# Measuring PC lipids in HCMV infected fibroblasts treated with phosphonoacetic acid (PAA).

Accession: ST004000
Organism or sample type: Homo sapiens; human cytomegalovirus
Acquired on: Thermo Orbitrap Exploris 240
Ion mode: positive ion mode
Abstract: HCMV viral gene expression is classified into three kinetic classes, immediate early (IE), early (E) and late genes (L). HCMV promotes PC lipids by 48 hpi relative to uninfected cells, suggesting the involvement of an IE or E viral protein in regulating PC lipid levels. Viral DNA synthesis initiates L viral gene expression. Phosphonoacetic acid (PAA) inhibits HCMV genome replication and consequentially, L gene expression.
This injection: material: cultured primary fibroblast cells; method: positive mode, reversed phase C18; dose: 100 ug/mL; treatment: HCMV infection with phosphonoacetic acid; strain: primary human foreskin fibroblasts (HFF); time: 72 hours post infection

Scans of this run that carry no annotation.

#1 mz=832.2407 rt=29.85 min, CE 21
low abundance (<10%): 281.051, 415.037, 239.094, 164.036, 389.147, 149.046, 359.027, 168.038, 103.990, 285.010 | less abundant (10-40%): 299.061, 221.085 | abundant (>40%): 832.240, 355.070

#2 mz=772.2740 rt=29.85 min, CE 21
less abundant (10-40%): 267.098, 245.863, 160.146, 102.994, 170.170 | abundant (>40%): 203.085

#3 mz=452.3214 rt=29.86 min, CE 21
abundant (>40%): 229.001, 188.101, 64.893, 325.033, 126.054

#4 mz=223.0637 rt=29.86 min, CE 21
less abundant (10-40%): 202.090, 102.978, 207.033, 101.045, 53.939, 116.047 | abundant (>40%): 223.064

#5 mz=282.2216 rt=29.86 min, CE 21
less abundant (10-40%): 125.987 | abundant (>40%): 203.085, 282.222

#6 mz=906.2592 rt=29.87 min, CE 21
less abundant (10-40%): 429.088, 355.070, 281.052, 158.163, 344.274, 758.737, 543.681, 162.986, 223.030, 647.921, 103.920, 543.494, 222.034 | abundant (>40%): 906.258

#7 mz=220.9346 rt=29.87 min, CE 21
less abundant (10-40%): 165.054, 156.070, 138.095, 71.060, 182.797, 91.867 | abundant (>40%): 203.086, 90.977

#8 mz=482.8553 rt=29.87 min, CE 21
abundant (>40%): 80.948, 285.312, 364.676, 215.785, 140.996, 201.102, 344.309, 322.318, 167.861, 164.809, 78.013

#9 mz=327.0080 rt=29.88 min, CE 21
less abundant (10-40%): 52.059, 235.274 | abundant (>40%): 203.086

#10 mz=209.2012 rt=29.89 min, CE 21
low abundance (<10%): 87.867, 149.023, 80.927, 53.033, 60.909, 46.987, 174.059, 94.077, 170.810, 109.886 | abundant (>40%): 209.201

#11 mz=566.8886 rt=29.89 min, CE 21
less abundant (10-40%): 319.900, 106.962, 107.093, 529.574, 148.900, 137.059, 354.379 | abundant (>40%): 203.085

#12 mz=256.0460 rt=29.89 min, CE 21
low abundance (<10%): 84.117 | abundant (>40%): 256.046, 194.009

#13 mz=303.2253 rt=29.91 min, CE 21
less abundant (10-40%): 296.262, 158.859, 222.189, 196.810 | abundant (>40%): 102.128, 220.939, 296.848

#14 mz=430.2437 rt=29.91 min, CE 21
less abundant (10-40%): 430.243, 98.984, 360.029, 325.242, 205.127, 350.683, 201.013, 367.411 | abundant (>40%): 203.085, 158.964

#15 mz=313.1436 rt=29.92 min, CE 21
abundant (>40%): 121.847, 79.886, 142.845, 132.078, 68.972

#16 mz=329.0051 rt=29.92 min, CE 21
less abundant (10-40%): 271.338, 203.084, 121.879, 235.134, 102.898, 112.026 | abundant (>40%): 202.078

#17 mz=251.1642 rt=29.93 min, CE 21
less abundant (10-40%): 203.082, 223.074, 147.075, 90.931 | abundant (>40%): 202.078, 251.163

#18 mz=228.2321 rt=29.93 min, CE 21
low abundance (<10%): 137.030, 147.988 | less abundant (10-40%): 202.077, 203.084 | abundant (>40%): 228.232

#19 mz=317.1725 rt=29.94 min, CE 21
less abundant (10-40%): 299.164, 188.787, 226.737, 150.184, 72.063, 198.131, 66.951, 187.953, 51.061 | abundant (>40%): 102.128, 202.078, 317.173

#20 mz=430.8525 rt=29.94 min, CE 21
less abundant (10-40%): 61.024, 313.704, 60.048, 191.148, 100.060, 220.904, 51.069 | abundant (>40%): 158.964, 98.984

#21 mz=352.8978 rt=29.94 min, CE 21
less abundant (10-40%): 190.794, 176.941, 203.083, 205.129, 54.944 | abundant (>40%): 202.078

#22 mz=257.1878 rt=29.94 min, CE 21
less abundant (10-40%): 203.086, 77.897, 181.807, 196.193 | abundant (>40%): 257.188, 202.078

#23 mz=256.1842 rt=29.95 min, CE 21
low abundance (<10%): 203.085, 54.891, 59.931 | less abundant (10-40%): 194.010, 202.078 | abundant (>40%): 256.184

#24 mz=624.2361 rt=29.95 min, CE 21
less abundant (10-40%): 524.233, 225.044, 221.084, 356.172, 203.085, 270.317, 115.027, 369.244, 165.818, 84.951, 107.885 | abundant (>40%): 202.078, 624.236

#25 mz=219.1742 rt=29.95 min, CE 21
low abundance (<10%): 95.120 | less abundant (10-40%): 202.078 | abundant (>40%): 219.174

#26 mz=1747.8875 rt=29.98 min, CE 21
abundant (>40%): 1572.459, 304.506, 268.023, 183.947, 956.620, 550.561, 400.406, 157.610, 239.622, 422.003, 352.854

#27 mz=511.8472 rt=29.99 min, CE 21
abundant (>40%): 60.161, 56.500, 57.914, 216.563, 98.942, 94.530, 68.175, 205.274

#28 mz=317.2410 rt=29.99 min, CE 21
less abundant (10-40%): 85.107, 53.920, 64.092, 56.982 | abundant (>40%): 102.128

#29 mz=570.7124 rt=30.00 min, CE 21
abundant (>40%): 101.905, 214.205, 76.967, 201.070, 334.381, 443.670, 468.201, 70.062

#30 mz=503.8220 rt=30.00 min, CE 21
abundant (>40%): 281.053, 145.860, 70.077, 56.013, 94.033, 352.998, 341.807
